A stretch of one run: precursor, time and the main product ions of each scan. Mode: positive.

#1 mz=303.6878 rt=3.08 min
strong (>30%): 120.0815 129.1028
medium (5-30%): 70.0658 84.0459 84.0809 86.0970 103.0549 112.0873 121.0857 157.1083 240.1342 287.1546
weak (<5%): 185.1048 239.1544

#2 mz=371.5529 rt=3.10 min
strong (>30%): 84.0815 125.0719 129.1029 159.0932 256.1479 258.1847 284.1425
medium (5-30%): 70.0657 127.0879 130.0662 144.1024 161.1298 181.0991 369.2195

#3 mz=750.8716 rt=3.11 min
strong (>30%): 212.1052 593.2987 593.7991
medium (5-30%): 86.0971 167.0832 183.1514 184.1099 203.0682 215.1412 243.1360 316.1546 487.7506 488.2521 594.2986

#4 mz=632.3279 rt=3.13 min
strong (>30%): 262.1066 266.1279 436.2362
medium (5-30%): 110.0724 203.0688 226.1217 228.0528 245.0801 323.1502 355.1664 395.7015 396.2037 408.2409 437.2383

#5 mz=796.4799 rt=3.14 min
strong (>30%): 350.1758 592.3403 592.8408 660.3539 690.4024 796.4792
medium (5-30%): 169.1353 185.1668 197.1304 213.1624 226.1209 310.2159 593.3433 690.9041

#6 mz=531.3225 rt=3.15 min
strong (>30%): 70.0657 115.0872 129.1029 169.1352 175.1207 185.1667 197.1307 198.1263 226.1210 354.2179 383.2088 400.2352 425.2564
medium (5-30%): 86.0969

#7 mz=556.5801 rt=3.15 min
strong (>30%): 129.1031 173.1304 226.1214 383.2088 400.2358
medium (5-30%): 86.0970 169.1352 175.1212 198.1262 201.1255 216.1004 216.1370 354.2179 425.2567

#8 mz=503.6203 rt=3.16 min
strong (>30%): 129.1031 136.0767 233.1313 261.1268
medium (5-30%): 70.0660 169.0989 175.1208 234.1340 240.1370 257.1640 299.1423 416.2677 424.1923 496.2937

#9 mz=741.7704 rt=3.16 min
strong (>30%): 173.1301 226.1210 660.3547 661.3589 741.7706
medium (5-30%): 129.1042 198.1270 201.1256 354.2184 383.2084 425.2575 592.3401 592.8413 730.4197

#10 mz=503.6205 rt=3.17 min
strong (>30%): 129.1030 136.0766 233.1310 261.1265
medium (5-30%): 70.0658 169.0988 175.1205 234.1339 240.1371 257.1640 299.1427 416.2666 424.1919 496.2943

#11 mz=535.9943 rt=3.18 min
strong (>30%): 169.1352 185.1666 197.1306 198.1265 226.1211 354.2176 397.2249 414.2505 425.2562
medium (5-30%): 70.0659 115.0871 129.1034 233.1313 524.3252

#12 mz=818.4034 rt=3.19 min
strong (>30%): 326.1751 493.2354 818.4031
medium (5-30%): 169.1352 197.1307 217.1360 245.1311 249.1123 346.1806 396.1814 475.2247 494.2382 570.2997 622.2802

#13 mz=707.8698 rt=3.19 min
strong (>30%): 143.1193 147.0774 233.1310 261.1265 622.8163 623.3174
medium (5-30%): 130.0508 136.0767 171.1145 234.1339 357.2180 492.7555 493.2532 623.8172

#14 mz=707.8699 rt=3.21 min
strong (>30%): 143.1196 147.0764 233.1310 261.1259 622.8165 623.3167
medium (5-30%): 130.0505 136.0762 234.1340 357.2191 492.7542 493.2480 496.3186 623.8157

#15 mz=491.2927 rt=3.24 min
strong (>30%): 136.0762 229.1566
medium (5-30%): 70.0655 230.1605 235.1469
weak (<5%): 72.0801 120.0819 137.0805 183.1510 190.1216 199.1083 227.1076 236.1483 344.1847

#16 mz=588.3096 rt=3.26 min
strong (>30%): 169.1352 197.1304 263.1420 326.1747
medium (5-30%): 166.0879 170.1379 181.0990 198.1333 209.0941 264.1453 327.1784 374.1750 392.1862 588.3091

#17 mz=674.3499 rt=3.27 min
strong (>30%): 84.0448 86.0968 110.0718 129.1029 132.1028 197.1303 201.1073 229.1026 243.1358 437.2190 508.2586 511.2619 625.3088 636.3185

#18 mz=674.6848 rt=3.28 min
strong (>30%): 84.0448 86.0971 110.0717 129.1032 132.1031 197.1299 201.1076 229.1032 243.1360 409.2247 437.2195 508.2568 625.3121 636.3201

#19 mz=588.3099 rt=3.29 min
strong (>30%): 166.0878 169.1351 197.1303 263.1422 326.1750
medium (5-30%): 70.0658 170.1383 181.0988 198.1334 209.0939 264.1456 327.1779 374.1755 588.3091

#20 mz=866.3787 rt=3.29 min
strong (>30%): 313.1543 517.2467
medium (5-30%): 136.0766 205.0994 242.1164 285.1592 350.1388 499.2306 518.2495 519.2521 662.2863 663.2891 680.3116 866.3785

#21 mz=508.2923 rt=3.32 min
strong (>30%): 129.1031 136.0766 233.1310 261.1261
medium (5-30%): 70.0657 169.0988 172.1094 183.1507 234.1355 240.1364 271.1782 299.1432 424.1911 430.2818

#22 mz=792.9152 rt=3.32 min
strong (>30%): 200.1049 243.1125 243.1342 328.1652 372.1566 503.2522 585.3058 586.3082 792.9153
medium (5-30%): 355.1296 371.1965 399.2057 727.3692 727.8685

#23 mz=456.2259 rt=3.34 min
strong (>30%): 129.1031 167.0830 185.0939 217.1357 226.1573 233.0979 310.1797 407.2339
medium (5-30%): 70.0657 104.0536 120.0813 136.0765 245.1314 408.2368

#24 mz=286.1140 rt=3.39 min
strong (>30%): 163.0766 164.0842 197.0647
medium (5-30%): 123.0445 135.0812 141.0015 149.0605 151.0587 155.0174 165.0881 179.0541
weak (<5%): 107.0861 124.0518 169.0695

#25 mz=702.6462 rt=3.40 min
strong (>30%): 86.0968 129.1030 130.0503 147.0775 173.1301 201.1251 226.1205 268.1693 277.1218 354.2187
medium (5-30%): 229.0959 276.1367 381.2549 425.2557

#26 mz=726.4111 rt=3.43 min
strong (>30%): 130.0505 147.0774 169.1349 185.1665 197.1303 213.1617 226.1207 354.2172 425.2559 524.3242
medium (5-30%): 356.1973 357.2167 621.3777 720.4474

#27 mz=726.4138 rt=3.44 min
strong (>30%): 130.0509 147.0778 169.1353 185.1670 197.1312 213.1623 226.1215 354.2184 425.2561 524.3259
medium (5-30%): 86.0973 356.1971 357.2164 621.3803

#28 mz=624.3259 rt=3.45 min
strong (>30%): 622.0367
medium (5-30%): 132.1031 217.0842 219.1368 245.0794 540.0123
weak (<5%): 86.0967 101.0717 173.1305 217.1366 245.1308 358.1673 477.9951 558.0227

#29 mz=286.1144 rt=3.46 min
strong (>30%): 135.0816 163.0769 164.0846 197.0652
medium (5-30%): 123.0451 124.0510 136.0864 139.0223 149.0606 155.0177 165.0874 169.0697 179.0538 198.0692

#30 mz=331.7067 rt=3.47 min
strong (>30%): 86.0971 113.1079 120.0815 141.1031 155.1194 166.0877 175.1203 253.1685 288.2062 305.1642 322.1909
medium (5-30%): 110.0242 112.0872 200.1415

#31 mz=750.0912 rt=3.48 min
strong (>30%): 169.1350 185.1665 197.1304 200.1047 201.0891 213.1616 218.1157 226.1208 354.2182 425.2557 436.2353 524.3248
medium (5-30%): 437.2386 621.3782

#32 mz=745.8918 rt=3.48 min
strong (>30%): 169.1348 185.1664 226.1206 244.0952 395.7004 436.2353
medium (5-30%): 246.1473 266.1276 355.1655 408.2402 425.2556 437.2385 524.3240 661.3486

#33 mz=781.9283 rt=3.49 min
strong (>30%): 136.0766 181.0985 240.1370 243.1108 257.1627 268.1686 276.1381 277.1216 292.1322 294.1484 357.1553 381.2516 420.1921 781.9257

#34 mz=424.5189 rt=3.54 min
strong (>30%): 180.1006
medium (5-30%): 124.0737 181.1041 303.1677
weak (<5%): 70.0654 120.0804 136.0762 169.1316 175.1148 182.1073 197.1259 201.1249 246.1101 304.1711

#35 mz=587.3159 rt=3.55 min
strong (>30%): 266.1225 436.2272
medium (5-30%): 102.0535 110.0698 155.0913 175.1172 226.1162 244.0906 323.1437 355.1584 395.6933 408.2324 437.2300 515.3264

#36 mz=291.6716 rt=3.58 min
strong (>30%): 120.0793 253.1638
medium (5-30%): 70.0644 86.0954 103.0529 112.0855 121.0824 185.1015 194.1152 211.1422 254.1669 259.1534
weak (<5%): 143.0801 270.1906

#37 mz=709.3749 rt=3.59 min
strong (>30%): 136.0735 228.1323 233.1262 243.1068 261.1213 342.1761 513.3106 568.3124 568.8136 698.3687 698.8702
medium (5-30%): 86.0953 569.3148 699.3726

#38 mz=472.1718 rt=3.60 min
strong (>30%): 130.0482 163.0736 197.0614 223.0767
medium (5-30%): 84.0434 112.0377 131.0508 164.0807 198.0646 240.1032 251.0717 306.1139 343.1298 397.1403

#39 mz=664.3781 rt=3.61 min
strong (>30%): 86.0953 199.1788 227.1736 284.1951 300.1532
medium (5-30%): 171.1109 187.0692 200.1816 229.0910 385.2413 413.2363 488.2800 587.3461 664.3787

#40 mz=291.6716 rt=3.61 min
strong (>30%): 120.0793
medium (5-30%): 103.0528 112.0878 115.0852 121.0847 185.1012 194.1179 236.1370 253.1635 259.1514 270.1870
weak (<5%): 86.0955 126.0548 254.1641

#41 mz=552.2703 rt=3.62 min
strong (>30%): 136.0739 299.1367
medium (5-30%): 137.0769 165.0531 182.0800 183.1471 211.1418 247.1048 268.1642 292.1277 293.1114 300.1403 327.1313 351.1995

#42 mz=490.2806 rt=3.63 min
strong (>30%): 120.0792 191.1160 226.1160
medium (5-30%): 86.0955 115.0854 121.0818 136.0742 147.1106 198.1209 219.1112 227.1187 260.1942 389.1786 423.2585

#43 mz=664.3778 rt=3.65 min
strong (>30%): 227.1007 358.1948
medium (5-30%): 120.0792 136.0738 199.1059 243.1320 261.1420 283.1420 311.1364 359.1977
weak (<5%): 70.0643 228.1039 340.1847 521.2573

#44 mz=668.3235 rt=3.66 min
strong (>30%): 227.1004 358.1943
medium (5-30%): 120.0790 136.0738 199.1057 228.1036 243.1318 261.1418 283.1417 311.1364 340.1840 359.1974
weak (<5%): 70.0643 521.2559

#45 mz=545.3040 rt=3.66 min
strong (>30%): 159.0898 170.0581 204.1109 298.1161 315.1426
medium (5-30%): 130.0632 160.0928 187.0847 200.1375 215.1160 225.0999 287.1481 316.1459 341.2156

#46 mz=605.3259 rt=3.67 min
strong (>30%): 136.0738 155.0795 181.0953
medium (5-30%): 127.0853 159.0903 175.1167 183.1470 211.1416 240.1681 268.1626 292.1262 351.1998 464.7495 530.3372

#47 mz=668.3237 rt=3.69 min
strong (>30%): 199.1056 227.1005 358.1943
medium (5-30%): 120.0789 136.0738 228.1034 243.1316 261.1418 283.1414 311.1360 340.1843 359.1973
weak (<5%): 70.0641 521.2557

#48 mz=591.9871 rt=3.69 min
strong (>30%): 266.1218 408.2312 436.2270
medium (5-30%): 86.0953 110.0694 155.0909 226.1156 244.0909 323.1436 355.1581 358.1331 395.6920 437.2292 529.3401

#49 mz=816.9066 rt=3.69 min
strong (>30%): 143.1160 166.0845 183.1470 233.1263 261.1208 339.1994 344.1239 347.1680 365.1790 410.2358 575.3127 656.3007 731.8535 732.3558

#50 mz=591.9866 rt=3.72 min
strong (>30%): 266.1218 323.1431 408.2316 436.2268
medium (5-30%): 86.0947 110.0693 155.0915 226.1169 228.1313 244.0903 331.1728 355.1565 437.2276 529.3384

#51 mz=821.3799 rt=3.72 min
strong (>30%): 183.1475 211.1415 339.1995 344.1242 365.1787 575.3132
medium (5-30%): 166.0846 247.0722 340.2020 347.1681 410.2354 576.3163 585.2650 656.3008

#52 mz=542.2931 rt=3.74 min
strong (>30%): 120.0789 217.1310 219.1465 227.1000
medium (5-30%): 121.0821 129.1002 141.1002 169.0945 186.1216 199.1055 234.1429 245.1258 247.1414 326.1671

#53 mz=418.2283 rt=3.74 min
strong (>30%): 136.0738
medium (5-30%): 84.0435 86.0951 132.1011 137.0766 171.1117 193.0939 197.1260 243.1318 334.1725
weak (<5%): 91.0528 159.0898 242.1468 249.1562

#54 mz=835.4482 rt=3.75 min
strong (>30%): 136.0737 243.1319 334.1732 371.1891 576.2971 835.4488
medium (5-30%): 240.0955 260.1581 335.1767 389.1997 419.2628 447.2560 463.2152 704.3541

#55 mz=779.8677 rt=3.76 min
strong (>30%): 350.1682
medium (5-30%): 120.0790 136.0739 157.0952 166.0843 183.1471 185.0901 235.1418 253.1160 263.1367 351.1715 369.2108 497.2675 660.3298

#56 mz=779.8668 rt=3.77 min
strong (>30%): 185.0898 350.1674
medium (5-30%): 120.0786 136.0735 157.0950 166.0842 183.1470 235.1414 253.1153 263.1361 351.1711 369.2091 497.2668 660.3274

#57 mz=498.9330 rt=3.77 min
strong (>30%): 120.0788 217.1310 219.1466
medium (5-30%): 121.0819 129.1001 141.0999 169.0951 186.1212 199.1056 227.1001 245.1259 247.1413 326.1671 461.2670

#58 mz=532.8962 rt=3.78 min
strong (>30%): 136.0735
medium (5-30%): 70.0641 86.0933 120.0788 137.0766 183.1464 235.1409 266.1207 323.1448 399.6717 421.6866 436.2232 457.6765 458.1745

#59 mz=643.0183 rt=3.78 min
strong (>30%): 136.0734 155.0790 183.1466 249.1567 351.1996
medium (5-30%): 86.0950 175.1161 211.1412 266.1105 268.1623 277.1513 379.1946 464.7487 530.3354

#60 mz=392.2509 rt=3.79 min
strong (>30%): 120.0790
medium (5-30%): 86.0952 121.0822 233.1623 245.1834
weak (<5%): 103.0526 132.1002 234.1655 261.1571

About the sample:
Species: Mus musculus
MS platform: impact
Method: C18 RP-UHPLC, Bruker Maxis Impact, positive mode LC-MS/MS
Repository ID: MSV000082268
